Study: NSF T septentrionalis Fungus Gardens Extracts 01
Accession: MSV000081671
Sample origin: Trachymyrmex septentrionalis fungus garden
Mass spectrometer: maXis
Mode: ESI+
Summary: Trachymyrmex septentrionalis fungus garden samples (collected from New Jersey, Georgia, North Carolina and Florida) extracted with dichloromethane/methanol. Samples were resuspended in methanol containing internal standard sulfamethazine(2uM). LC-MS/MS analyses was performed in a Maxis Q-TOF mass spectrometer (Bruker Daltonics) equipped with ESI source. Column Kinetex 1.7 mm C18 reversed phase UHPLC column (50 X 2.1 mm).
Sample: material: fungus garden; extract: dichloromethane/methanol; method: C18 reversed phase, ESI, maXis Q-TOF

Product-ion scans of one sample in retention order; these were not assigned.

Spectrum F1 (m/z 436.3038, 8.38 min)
strong (>30%): 436.3045
medium (5-30%): 207.1018 209.0831 210.1270 216.1127 217.1963 234.0075 243.1791 257.1877 275.1320 287.2104 299.1779 381.2802 399.3117

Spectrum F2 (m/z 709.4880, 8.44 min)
strong (>30%): 709.4878
medium (5-30%): 184.0706 279.2307 537.4846 538.4866 679.4752 680.4693 707.4852
weak (<5%): 260.2458 261.2156 311.2583 539.4859 706.4565 707.4091

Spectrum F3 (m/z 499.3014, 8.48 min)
strong (>30%): 499.3009
medium (5-30%): 335.2180 336.2193
weak (<5%): 187.1167 201.1638 209.1452 218.1156 311.2436 438.3482 458.3768 469.3593 483.3473 496.3429 497.3119

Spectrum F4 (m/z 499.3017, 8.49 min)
strong (>30%): 499.3035
medium (5-30%): 335.2165 423.3264 424.3316 483.3450
weak (<5%): 276.1700 285.1820 301.2553 381.3110 385.2926 452.3156 469.3257 496.3487 497.3755

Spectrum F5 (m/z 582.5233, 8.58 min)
strong (>30%): 347.2957 348.2959 421.2615
medium (5-30%): 184.0670 235.1335 263.1378 323.0971 325.2121 331.1411 335.2002 349.3036 415.3537 483.4146 505.2181

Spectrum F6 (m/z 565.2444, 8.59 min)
strong (>30%): 503.2412 565.2453
medium (5-30%): 452.2121 477.2623 492.2162 493.2574 504.2455 505.2152 521.2542 522.2546 537.2537 538.2550
weak (<5%): 420.2233 421.2468

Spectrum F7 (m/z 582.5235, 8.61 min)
strong (>30%): 347.2947
medium (5-30%): 223.1600 255.1024 279.2170 281.1401 307.1978 325.2085 348.3024 349.3049 351.1636 364.2765 385.2275 421.2573 440.3539

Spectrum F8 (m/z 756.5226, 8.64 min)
strong (>30%): 184.0734 597.4888 598.4886
medium (5-30%): 245.1923 245.2263 259.2068 261.2214 263.2327 317.2459 326.2732 335.2556 597.7522 599.4864 753.5342

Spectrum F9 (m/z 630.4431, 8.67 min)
strong (>30%): 259.2509 284.2662 309.1480 331.2084 389.2480 425.3039 447.2933 481.3842 505.3299 627.4664 628.4473
medium (5-30%): 191.1727 198.1437 373.1777

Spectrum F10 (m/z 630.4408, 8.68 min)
strong (>30%): 213.0660 233.1741 308.1555 331.2090 359.0280 371.1424 387.2395 389.2514 445.2852 447.2878 505.3377 506.3380 564.3735 619.3890

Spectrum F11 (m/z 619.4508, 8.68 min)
strong (>30%): 213.1659 561.2478 562.2557 617.4084 617.4779
medium (5-30%): 280.2573 335.1696 422.3326 438.3541 449.2141 463.2688 479.3435 500.1941 593.2643

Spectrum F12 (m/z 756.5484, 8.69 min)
strong (>30%): 184.0740 597.4866 598.4908
medium (5-30%): 317.2465 335.2651 337.2746 339.1422 396.3271 575.5115 599.5092 705.4070 753.4208 753.4611 754.4276

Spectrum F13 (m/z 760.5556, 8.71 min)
strong (>30%): 184.0745 263.2319 272.2622 575.5094 576.5076 597.4886 598.4866
medium (5-30%): 244.2121 275.2308 292.2655 337.2735 571.4683 573.4916 599.5022

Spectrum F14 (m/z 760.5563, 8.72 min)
strong (>30%): 184.0742 575.5007 576.5119 597.4871 598.4907
medium (5-30%): 183.1228 244.1510 263.2323 276.2397 290.2547 313.2781 317.2485 573.4930 758.5146

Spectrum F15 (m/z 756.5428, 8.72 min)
strong (>30%): 184.0757 597.4897
medium (5-30%): 179.1426 185.0773 261.2346 274.2532 297.1105 305.2690 314.2701 317.2506 327.1710 575.5032 582.3559 598.4957

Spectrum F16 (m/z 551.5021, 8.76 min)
strong (>30%): 549.4933 551.5005
medium (5-30%): 193.1288 202.1045 205.1129 233.2266 267.1012 268.1793 283.0935 301.1853 354.1354 361.1144 535.3897 549.3885

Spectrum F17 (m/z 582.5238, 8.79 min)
strong (>30%): 347.2938
medium (5-30%): 348.2979 349.3038 368.3545 415.3604
weak (<5%): 177.0992 203.1784 215.0874 245.2285 311.2903 400.1669 483.4361 502.3202 521.3579

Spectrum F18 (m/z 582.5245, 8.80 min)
strong (>30%): 347.2934 348.2971
medium (5-30%): 368.3491 483.4226
weak (<5%): 175.0750 187.1398 213.1293 322.1557 349.2984 394.3409 419.3281 451.3216 468.3949 530.4066

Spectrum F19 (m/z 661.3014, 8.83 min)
strong (>30%): 459.2153 473.2310 515.2394 575.2651 576.2665 661.3038
medium (5-30%): 474.2429 487.2509 488.2545 516.2461 547.2714 549.2889 577.2723 601.2812

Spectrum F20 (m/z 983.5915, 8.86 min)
strong (>30%): 983.5826
medium (5-30%): 184.1035 269.1770 347.2877 508.4218 549.4824 623.3463 809.3828 948.6326 949.9603 979.6831 980.6686 981.5416 981.6872

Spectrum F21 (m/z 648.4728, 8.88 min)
strong (>30%): 182.0802 184.0720 280.2640 372.2346 568.4240 590.4029 591.2648 591.4008 619.2104 645.2554 646.4192
medium (5-30%): 383.2129 596.3732 611.4726

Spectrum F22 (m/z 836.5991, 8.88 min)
strong (>30%): 184.0751 575.5014
medium (5-30%): 173.1371 184.1118 279.2288 335.2622 337.1295 476.1844 549.4985 551.5052 576.5102 650.4536 833.5923 834.5231

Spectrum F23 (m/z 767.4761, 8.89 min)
strong (>30%): 184.0779 198.9762 765.4619 767.4730
medium (5-30%): 184.8884 275.2023 277.2156 313.2787 314.1994 338.1632 561.4775 605.4492 763.4681 764.4988

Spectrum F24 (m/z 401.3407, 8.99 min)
strong (>30%): 383.3272 401.3449
medium (5-30%): 175.1514 183.1179 191.0925 191.1820 207.2122 291.2623 342.2858 355.3326 365.3224 366.3234 384.3385 399.3339

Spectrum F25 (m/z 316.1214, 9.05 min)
strong (>30%): 260.0572 262.0554 316.1230
medium (5-30%): 197.0819 217.0509 222.0875 232.0599 238.1151 261.0620 263.0551
weak (<5%): 194.0949 225.0939 282.2821 300.0900

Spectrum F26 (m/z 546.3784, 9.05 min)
strong (>30%): 434.2471 546.3746
medium (5-30%): 183.0670 185.0867 221.0459 223.0899 255.0882 265.1405 360.1768 377.1847 432.2296 437.2215 489.3336 544.3537

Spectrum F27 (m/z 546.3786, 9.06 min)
strong (>30%): 546.3754
medium (5-30%): 243.1718 432.2477 434.2515 435.2596 437.2105 489.3211 526.4478 544.3524
weak (<5%): 183.0632 195.0612 255.0883 291.2343 433.2417

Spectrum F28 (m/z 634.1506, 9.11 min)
strong (>30%): 293.1724 545.2523 573.2439 605.2752 632.4055 634.1500
medium (5-30%): 225.0444 248.1287 266.1352 266.1501 355.0686 358.0696 546.2579 631.2821

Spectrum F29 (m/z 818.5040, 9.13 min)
strong (>30%): 818.5033
medium (5-30%): 184.0727 185.0768 332.1923 346.2019 392.2092 393.2241 549.4838 551.5009 646.3531 758.4935 760.4741
weak (<5%): 316.1536 814.5628

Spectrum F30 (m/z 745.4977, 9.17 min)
strong (>30%): 184.0737 195.0039 551.5069
medium (5-30%): 549.4864 550.4858 552.5018 553.5049 573.4879 601.5198 663.5079 685.4684 743.4773 743.5091 745.4926
